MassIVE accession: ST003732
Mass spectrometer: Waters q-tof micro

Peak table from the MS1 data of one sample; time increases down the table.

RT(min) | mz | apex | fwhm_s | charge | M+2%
8.57 | 923.804 | 4.8e3 | 4 | 1 | -
8.57 | 872.780 | 1.6e3 | 1 | - | -
8.57 | 326.377 | 1.4e3 | 6 | - | -
8.57 | 970.879 | 2.2e3 | 6 | - | -
8.57 | 965.806 | 1.5e3 | 2 | - | -
8.58 | 866.819 | 6.3e3 | 4 | - | -
8.58 | 960.872 | 2.0e3 | 4 | - | -
8.58 | 913.758 | 1.9e3 | 2 | 1 | -
8.58 | 858.744 | 7.6e3 | 3 | 1 | 12
8.58 | 819.780 | 6.0e3 | 3 | - | -
8.58 | 1013.852 | 1.9e3 | 7 | - | -
8.58 | 887.752 | 1.5e3 | 2 | 1 | -
8.58 | 721.533 | 1.4e3 | 2 | - | -
8.58 | 370.356 | 6.8e3 | 4 | - | -
8.58 | 564.544 | 5.5e3 | 3 | - | -
8.58 | 913.771 | 2.8e3 | 2 | - | -
8.58 | 865.840 | 2.6e3 | 2 | - | -
8.59 | 820.786 | 5.1e3 | 3 | 1 | -
8.59 | 910.779 | 2.0e3 | 2 | - | -
8.59 | 877.833 | 8.4e3 | 3 | - | -
8.59 | 946.865 | 1.8e3 | 1 | - | -
8.59 | 769.621 | 1.5e3 | 2 | 1 | -
8.60 | 838.817 | 7.1e3 | 3 | - | -
8.60 | 551.497 | 1.9e3 | 1 | 1 | -
8.60 | 897.791 | 6.1e3 | 4 | 1 | -
8.60 | 565.552 | 4.0e3 | 4 | 1 | -
8.60 | 748.696 | 3.8e3 | 3 | 1 | -
8.60 | 885.764 | 1.4e3 | 2 | - | -
8.60 | 753.651 | 2.0e3 | 3 | 1 | -
8.61 | 793.765 | 5.7e3 | 2 | 1 | 18
8.61 | 851.820 | 5.2e3 | 1 | - | -
8.61 | 839.820 | 2.4e3 | 3 | 1 | -
8.61 | 914.767 | 2.3e3 | 5 | 1 | -
8.61 | 853.820 | 2.1e3 | 3 | - | -
8.61 | 831.721 | 9.0e3 | 3 | 1 | 21
8.61 | 1023.923 | 1.4e3 | 1 | - | -
8.61 | 887.740 | 1.7e3 | 3 | - | -
8.62 | 864.836 | 2.7e3 | 4 | - | -
8.62 | 774.714 | 2.4e3 | 3 | 1 | -
8.62 | 866.823 | 6.5e3 | 2 | - | -
8.62 | 871.776 | 3.3e3 | 2 | 1 | 21
8.62 | 919.828 | 3.1e3 | 2 | - | -
8.62 | 915.846 | 2.1e3 | 3 | - | -
8.62 | 935.785 | 2.0e3 | 5 | 1 | -
8.64 | 909.774 | 2.0e3 | 3 | - | -
8.64 | 1010.924 | 1.4e3 | 2 | - | -
8.65 | 961.806 | 2.4e3 | 2 | 1 | -
8.65 | 1005.823 | 3.5e3 | 5 | - | -
8.65 | 890.851 | 1.7e3 | 3 | - | -
8.65 | 963.836 | 9.3e3 | 5 | - | -
8.65 | 888.839 | 2.7e3 | 2 | - | -
8.66 | 979.809 | 8.2e3 | 5 | 1 | -
8.66 | 999.909 | 4.2e3 | 5 | 1 | -
8.66 | 1025.929 | 2.0e3 | 2 | - | -
8.66 | 987.908 | 1.7e3 | 3 | 1 | -
8.66 | 984.896 | 9.2e3 | 6 | 1 | 47
8.66 | 964.840 | 6.1e3 | 4 | - | -
8.66 | 989.853 | 3.9e3 | 6 | 1 | 28
8.66 | 1006.826 | 2.3e3 | 6 | - | -
8.66 | 722.511 | 1.7e3 | 7 | - | -
8.67 | 1015.861 | 1.7e3 | 7 | - | -
8.67 | 938.825 | 1.1e4 | 3 | 1 | -
8.67 | 914.852 | 3.5e3 | 6 | - | -
8.67 | 935.888 | 2.7e3 | 2 | - | -
8.67 | 973.892 | 6.4e3 | 4 | 1 | 32
8.67 | 708.505 | 2.0e3 | 3 | - | -
8.67 | 1031.845 | 2.0e3 | 3 | - | -
8.67 | 965.845 | 2.0e3 | 2 | - | -
8.68 | 1012.911 | 1.9e3 | 4 | - | -
8.68 | 1016.869 | 1.4e3 | 8 | - | -
8.69 | 1010.912 | 5.0e3 | 7 | - | -
8.69 | 1000.905 | 2.1e3 | 2 | - | -
8.69 | 1031.840 | 2.0e3 | 7 | 1 | -
8.69 | 850.821 | 1.8e3 | 3 | 1 | 44
8.69 | 722.504 | 1.7e3 | 2 | 1 | -
8.70 | 1011.913 | 3.4e3 | 3 | - | -
8.70 | 1035.914 | 1.4e3 | 3 | - | -
8.71 | 947.876 | 9.3e3 | 3 | 1 | 24
8.71 | 1062.944 | 2.1e3 | 5 | - | -
8.72 | 953.788 | 4.4e3 | 2 | - | -
8.72 | 909.861 | 4.7e3 | 4 | - | -
8.73 | 1036.927 | 4.3e3 | 4 | 1 | -
8.73 | 1041.886 | 1.5e3 | 5 | 1 | 35
8.73 | 936.893 | 1.4e3 | 2 | - | -
8.73 | 921.860 | 8.6e3 | 2 | 1 | 20
8.73 | 1057.859 | 1.7e3 | 3 | 1 | -
8.75 | 972.897 | 2.4e3 | 4 | - | -
8.76 | 1063.936 | 1.6e3 | 6 | 1 | -
8.76 | 993.821 | 1.4e3 | 3 | 1 | 36
8.76 | 912.794 | 2.5e3 | 4 | 1 | -
8.77 | 1063.953 | 1.7e3 | 1 | - | -
8.77 | 1062.942 | 1.5e3 | 3 | - | -
8.77 | 967.827 | 1.4e3 | 2 | - | -
8.77 | 946.880 | 3.8e3 | 4 | - | -
8.77 | 967.810 | 1.8e3 | 4 | 1 | -
8.77 | 951.833 | 1.6e3 | 3 | 1 | -
8.78 | 895.816 | 3.2e3 | 4 | 1 | 16
8.78 | 890.854 | 3.0e3 | 6 | 1 | -
8.79 | 885.771 | 8.3e3 | 3 | 1 | 26
8.80 | 905.865 | 4.3e3 | 3 | - | -
8.80 | 906.861 | 4.2e3 | 3 | - | -
8.80 | 892.860 | 3.0e3 | 3 | - | -
8.81 | 920.869 | 3.4e3 | 4 | - | -
8.81 | 847.811 | 1.9e3 | 3 | - | -
8.81 | 592.576 | 1.7e3 | 2 | - | -
8.81 | 750.713 | 1.5e3 | 2 | 1 | -
8.81 | 881.856 | 1.4e3 | 2 | - | -
8.82 | 301.141 | 1.7e3 | 18 | - | -
8.83 | 859.753 | 1.0e4 | 2 | 1 | 27
8.83 | 879.848 | 5.7e3 | 2 | 1 | 27
8.83 | 537.525 | 1.6e3 | 3 | 1 | -
8.83 | 821.797 | 4.7e3 | 2 | 1 | 20
8.83 | 370.355 | 3.6e3 | 4 | 1 | -
8.83 | 894.848 | 2.6e3 | 4 | 1 | -
8.83 | 776.729 | 2.5e3 | 2 | 1 | 20
8.85 | 1027.938 | 3.4e3 | 3 | - | -
8.85 | 991.867 | 8.3e3 | 4 | 1 | 27
8.85 | 1017.881 | 2.5e3 | 6 | - | -
8.85 | 828.758 | 2.2e3 | 2 | 1 | -
8.85 | 1007.841 | 7.9e3 | 3 | 1 | 37
8.85 | 1033.856 | 3.0e3 | 6 | 1 | -
8.86 | 1028.942 | 2.4e3 | 3 | 1 | -
8.86 | 854.773 | 5.0e3 | 3 | 1 | 19
8.86 | 963.910 | 2.3e3 | 4 | - | -
8.86 | 1118.002 | 2.0e3 | 1 | - | -
8.86 | 1018.885 | 1.9e3 | 5 | 1 | -
8.86 | 1012.926 | 6.4e3 | 5 | 1 | 41
8.86 | 875.713 | 2.0e3 | 2 | 1 | -
8.87 | 981.826 | 1.1e4 | 4 | 1 | 33
8.87 | 1001.924 | 5.2e3 | 3 | 1 | 23
8.87 | 1092.984 | 1.7e3 | 3 | - | -
8.87 | 1095.931 | 2.2e3 | 3 | - | -
8.88 | 1065.960 | 2.7e3 | 6 | - | -
8.88 | 1043.899 | 1.5e3 | 11 | - | -
8.88 | 1116.992 | 2.8e3 | 5 | - | -
8.88 | 1090.976 | 4.7e3 | 4 | 1 | -
8.88 | 1143.005 | 1.7e3 | 4 | 1 | -
8.89 | 1038.943 | 3.0e3 | 8 | 1 | -
8.89 | 941.849 | 1.6e3 | 4 | - | -
8.89 | 664.457 | 2.1e3 | 23 | - | -
8.89 | 976.902 | 2.0e3 | 2 | 1 | -
8.89 | 1111.900 | 1.8e3 | 3 | - | -
8.89 | 1069.913 | 1.7e3 | 4 | - | -
8.89 | 1013.938 | 3.5e3 | 3 | - | -
8.90 | 955.811 | 7.4e3 | 4 | 1 | -
8.90 | 939.838 | 7.1e3 | 3 | 1 | -
8.90 | 975.911 | 3.5e3 | 4 | - | -
8.90 | 1096.940 | 1.5e3 | 3 | - | -
8.90 | 975.905 | 3.7e3 | 3 | - | -
8.90 | 1064.959 | 3.4e3 | 6 | - | -
8.90 | 1085.895 | 1.7e3 | 4 | - | -
8.91 | 976.917 | 1.9e3 | 4 | - | -
8.91 | 1017.870 | 1.4e3 | 2 | - | -
8.92 | 1065.963 | 2.9e3 | 2 | 1 | -
8.92 | 957.805 | 1.5e3 | 2 | - | -
8.93 | 908.864 | 1.1e4 | 2 | 1 | 23
8.93 | 929.794 | 5.2e3 | 2 | 1 | 28
8.93 | 913.823 | 5.1e3 | 2 | 1 | -
8.93 | 949.894 | 2.2e3 | 3 | - | -
8.93 | 991.856 | 1.5e3 | 3 | - | -
8.93 | 1085.877 | 1.4e3 | 2 | - | -
8.94 | 1059.872 | 1.7e3 | 7 | - | -
8.94 | 939.823 | 2.5e3 | 2 | - | -
8.94 | 1000.923 | 1.8e3 | 5 | - | -
8.96 | 974.916 | 3.8e3 | 3 | - | -
8.96 | 995.836 | 1.6e3 | 3 | 1 | 26
8.96 | 326.378 | 1.4e3 | 6 | - | -
8.96 | 186.225 | 1.7e3 | 2 | - | -
8.98 | 1064.968 | 1.6e3 | 3 | - | -
8.98 | 301.140 | 1.5e3 | 7 | - | -
8.98 | 288.921 | 1.5e3 | 11 | - | -
8.98 | 923.844 | 1.4e3 | 3 | - | -
8.98 | 1085.895 | 1.4e3 | 3 | - | -
8.99 | 1012.946 | 1.6e3 | 2 | - | -
8.99 | 892.869 | 3.1e3 | 3 | - | -
8.99 | 913.800 | 2.7e3 | 3 | - | -
8.99 | 948.897 | 2.2e3 | 5 | - | -
8.99 | 186.221 | 1.4e3 | 5 | - | -
9.00 | 897.824 | 2.9e3 | 3 | - | -
9.00 | 893.871 | 1.8e3 | 4 | - | -
9.01 | 898.816 | 1.5e3 | 2 | - | -
9.01 | 1035.868 | 2.4e3 | 1 | - | -
9.02 | 722.510 | 2.1e3 | 17 | - | -
9.02 | 1093.985 | 2.2e3 | 1 | - | -
9.02 | 1038.930 | 1.5e3 | 2 | 1 | -
9.02 | 1123.969 | 2.5e3 | 2 | - | -
9.02 | 922.883 | 2.1e3 | 3 | - | -
9.02 | 778.742 | 1.7e3 | 2 | 1 | -
9.03 | 866.854 | 6.2e3 | 2 | 1 | 19
9.03 | 871.811 | 5.1e3 | 2 | 1 | 26
9.03 | 1149.991 | 1.4e3 | 1 | 1 | -
9.03 | 1019.896 | 5.5e3 | 4 | - | -
9.03 | 887.779 | 4.2e3 | 1 | 1 | 21
9.03 | 593.587 | 3.2e3 | 2 | 1 | 14
9.03 | 907.879 | 2.4e3 | 2 | 1 | -
9.03 | 849.824 | 1.6e3 | 2 | - | -
9.03 | 1035.874 | 4.3e3 | 3 | 1 | 26
9.04 | 1140.929 | 1.5e3 | 4 | - | -
9.04 | 1020.902 | 4.1e3 | 3 | - | -
9.04 | 1123.959 | 2.8e3 | 3 | 1 | 40
